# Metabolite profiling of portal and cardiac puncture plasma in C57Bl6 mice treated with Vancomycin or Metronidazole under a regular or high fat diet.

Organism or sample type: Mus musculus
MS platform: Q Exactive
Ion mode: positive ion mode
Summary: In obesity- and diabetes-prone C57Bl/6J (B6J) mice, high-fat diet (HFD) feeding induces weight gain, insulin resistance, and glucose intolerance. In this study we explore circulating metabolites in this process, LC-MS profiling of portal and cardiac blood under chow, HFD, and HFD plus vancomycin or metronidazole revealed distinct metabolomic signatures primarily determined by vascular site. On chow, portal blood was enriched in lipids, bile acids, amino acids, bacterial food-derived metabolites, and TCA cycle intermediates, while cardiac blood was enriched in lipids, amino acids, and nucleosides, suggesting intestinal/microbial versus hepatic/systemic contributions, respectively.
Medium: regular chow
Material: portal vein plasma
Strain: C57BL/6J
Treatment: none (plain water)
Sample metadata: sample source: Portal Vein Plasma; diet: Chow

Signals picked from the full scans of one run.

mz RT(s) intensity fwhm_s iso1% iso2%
482.321 384 8.4e6 3 25 5
185.026 384 4.5e6 4 9 -
403.096 385 6.9e6 3 18 8
79.021 385 1.6e7 3 - -
74.096 385 5.4e6 2 - -
413.284 385 2.0e7 3 18 3
74.096 386 5.6e6 2 - -
397.289 387 4.4e6 3 20 3
79.021 388 1.5e7 2 - -
454.290 388 8.4e6 3 25 5
309.178 389 1.6e8 3 17 2
331.160 389 8.6e6 4 18 2
427.300 390 1.3e8 6 22 3
74.096 392 6.2e6 6 5 -
74.096 393 6.3e6 3 5 -
79.021 393 1.2e7 3 - -
445.310 394 1.3e7 5 22 -
136.047 394 4.8e6 3 4 -
114.066 395 7.5e7 3 4 -
227.124 395 4.9e6 3 9 -
79.021 396 9.4e6 2 - -
205.096 399 3.7e7 3 11 1
188.069 399 1.8e7 3 11 -
79.021 399 8.2e6 11 - -
782.562 399 1.1e8 3 49 -
86.950 399 4.1e6 3 - -
86.948 399 3.1e6 3 - -
780.546 400 1.8e7 3 50 -
768.582 400 3.2e6 3 51 -
784.576 401 5.0e7 3 48 -
786.593 401 1.7e8 3 48 16
87.398 401 6.2e6 1 - -
87.398 402 5.9e6 3 - -
87.396 402 4.7e6 3 - -
84.282 402 3.0e6 1 - -
789.608 402 7.7e6 3 - -
429.315 402 3.8e6 3 25 -
772.578 402 4.8e6 4 50 25
757.550 403 3.1e6 6 - -
84.393 404 4.2e6 3 - -
756.547 404 6.2e6 6 - -
758.562 404 3.5e8 5 48 -
84.283 404 1.3e7 5 - -
84.282 404 9.8e6 5 - -
84.395 404 6.1e6 1 - -
84.394 405 5.6e6 3 - -
84.395 406 4.8e6 2 - -
74.096 406 3.4e6 2 4 -
400.339 407 3.1e6 3 28 -
732.548 407 6.9e6 3 44 -
734.563 408 2.6e7 3 43 11
166.085 408 3.4e6 1 - -
158.092 408 3.3e6 3 7 -
167.089 409 3.2e6 1 - -
74.096 410 7.9e6 3 - -
120.080 411 2.2e7 3 9 -
166.085 411 9.8e7 4 10 -
128.130 411 5.3e6 2 8 -
174.135 412 3.5e7 3 9 -
173.129 412 3.3e6 2 - -
79.021 412 8.5e6 6 - -
79.021 413 7.8e6 1 - -
74.096 414 1.1e7 2 - -
79.021 415 7.2e6 1 - -
79.021 415 8.4e6 6 - -
74.096 416 1.1e7 4 - -
171.148 417 1.8e8 1 - -
171.148 418 4.4e8 3 10 -
193.130 418 1.0e8 4 9 -
363.270 418 2.6e7 5 18 2
182.080 418 1.7e7 3 9 -
341.288 418 3.9e6 3 21 13
172.145 418 3.2e6 3 7 -
72.080 419 3.5e6 3 5 -
74.096 420 1.1e7 1 - -
79.021 422 7.5e6 3 - -
74.096 422 1.2e7 3 - -
86.096 423 6.6e6 1 - -
133.104 425 1.0e7 2 2 -
132.101 426 1.5e8 4 6 -
176.065 426 5.5e6 4 6 -
86.096 426 2.5e7 3 0 -
79.021 426 7.2e6 4 - -
86.096 428 1.2e7 1 - -
74.096 428 1.7e7 2 5 -
74.096 429 1.6e7 6 0 -
79.021 429 6.9e6 2 - -
785.646 429 4.1e6 6 48 -
150.057 429 1.0e7 2 - -
130.086 430 3.7e6 4 7 -
150.057 431 1.3e7 2 5 4
284.242 431 5.1e6 3 13 1
79.021 432 6.4e6 5 - -
787.661 432 4.8e6 6 50 14
132.101 433 8.0e7 3 7 -
176.065 434 4.4e6 4 6 -
86.096 434 1.6e7 3 5 -
86.096 435 1.6e7 3 - -
79.021 436 6.4e6 3 - -
74.096 437 1.0e7 3 - -
